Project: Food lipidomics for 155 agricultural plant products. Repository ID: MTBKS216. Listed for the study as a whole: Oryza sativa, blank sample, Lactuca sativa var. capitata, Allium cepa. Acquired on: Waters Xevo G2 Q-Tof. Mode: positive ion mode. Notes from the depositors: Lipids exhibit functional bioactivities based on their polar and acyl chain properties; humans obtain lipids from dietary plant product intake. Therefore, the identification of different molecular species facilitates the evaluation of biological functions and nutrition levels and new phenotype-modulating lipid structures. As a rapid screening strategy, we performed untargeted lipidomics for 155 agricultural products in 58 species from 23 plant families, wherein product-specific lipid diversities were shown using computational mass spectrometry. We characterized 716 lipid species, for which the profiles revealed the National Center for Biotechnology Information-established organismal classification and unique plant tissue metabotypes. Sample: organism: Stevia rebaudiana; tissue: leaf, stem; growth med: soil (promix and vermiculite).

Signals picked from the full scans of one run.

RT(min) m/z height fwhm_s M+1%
10.70 691.496 4.3e2 1 -
10.70 714.503 1.1e3 3 -
10.70 575.508 4.1e2 2 -
10.71 169.135 6.3e2 6 -
10.71 893.522 3.3e2 4 -
10.72 712.498 9.9e2 1 29
10.72 673.475 3.3e2 2 -
10.72 714.519 1.0e3 3 26
10.72 1129.063 9.9e2 4 -
10.72 1215.937 6.0e2 2 -
10.72 872.580 7.0e2 7 -
10.72 688.484 5.3e2 2 -
10.72 188.961 5.3e2 6 -
10.72 689.496 3.3e2 4 -
10.73 1215.960 5.9e2 4 -
10.73 171.146 5.6e2 1 -
10.73 715.509 5.1e2 5 -
10.73 695.460 4.4e2 4 -
10.73 129.104 4.3e2 5 -
10.73 1217.940 7.2e2 5 76
10.73 1216.919 3.7e2 2 -
10.73 699.503 3.4e2 2 -
10.74 894.538 4.1e2 2 -
10.75 871.580 1.0e3 6 -
10.75 691.511 5.1e2 5 67
10.76 688.496 6.0e2 2 -
10.76 690.507 1.1e3 3 -
10.77 717.419 3.6e2 2 -
10.77 894.551 3.3e2 2 -
10.77 188.954 6.7e2 3 -
10.77 695.471 5.5e2 2 44
10.77 118.088 4.0e2 2 -
10.77 139.122 3.9e2 3 -
10.77 962.917 3.2e2 3 -
10.77 719.470 3.2e2 4 -
10.78 690.495 1.1e3 2 -
10.78 169.134 5.7e2 5 -
10.78 712.487 8.1e2 4 -
10.78 1129.075 7.6e2 3 -
10.78 1128.032 4.3e2 2 -
10.78 713.505 3.8e2 2 -
10.79 691.496 8.4e2 3 -
10.79 241.207 6.3e2 1 -
10.79 575.503 4.0e2 8 -
10.79 1218.909 3.9e2 2 -
10.79 128.104 3.8e2 7 -
10.79 716.515 6.4e2 2 -
10.80 129.105 3.6e2 2 -
10.80 111.091 4.0e2 10 -
10.80 689.497 3.2e2 1 -
10.80 1251.157 4.2e2 1 -
10.81 693.459 5.4e2 2 -
10.81 894.530 4.2e2 2 -
10.81 392.289 4.1e2 5 -
10.81 989.929 3.7e2 3 -
10.82 536.439 6.2e2 4 -
10.82 988.942 3.6e2 4 -
10.82 410.382 3.4e2 2 -
10.82 536.425 3.2e2 3 -
10.83 183.148 3.8e2 2 -
10.83 871.566 7.3e2 1 -
10.83 188.952 6.3e2 2 -
10.84 988.928 5.0e2 1 -
10.84 872.599 4.2e2 2 -
10.84 167.030 9.5e2 3 -
10.84 241.202 6.2e2 2 -
10.85 392.282 4.3e2 4 -
10.85 714.514 1.1e3 6 -
10.85 149.931 9.6e2 18 -
10.85 716.520 7.0e2 3 -
10.85 712.492 6.5e2 6 -
10.85 129.102 4.4e2 1 -
10.85 719.445 3.2e2 1 -
10.86 409.381 1.1e3 4 -
10.86 892.534 4.0e2 2 -
10.86 151.125 3.7e2 5 -
10.86 171.139 3.2e2 2 -
10.86 279.152 3.6e2 3 -
10.87 717.451 3.3e2 2 -
10.87 758.560 5.8e2 2 -
10.87 989.922 4.6e2 1 -
10.87 188.961 8.8e2 4 -
10.88 756.548 5.1e2 1 -
10.88 713.486 4.6e2 1 -
10.89 149.025 6.4e2 3 -
10.89 114.095 3.5e2 1 -
10.89 190.955 5.4e2 2 -
10.89 717.472 3.6e2 2 -
10.90 410.391 4.2e2 2 -
10.90 171.151 4.8e2 2 -
10.90 719.479 3.3e2 2 -
10.92 129.103 4.9e2 3 -
10.92 894.562 3.4e2 5 -
10.92 170.124 4.8e2 2 -
10.93 536.427 7.0e2 4 -
10.93 719.453 3.6e2 4 -
10.93 872.568 4.6e2 7 -
10.93 716.503 3.3e2 2 -
10.94 871.581 1.1e3 6 -
10.94 689.495 4.1e2 3 -
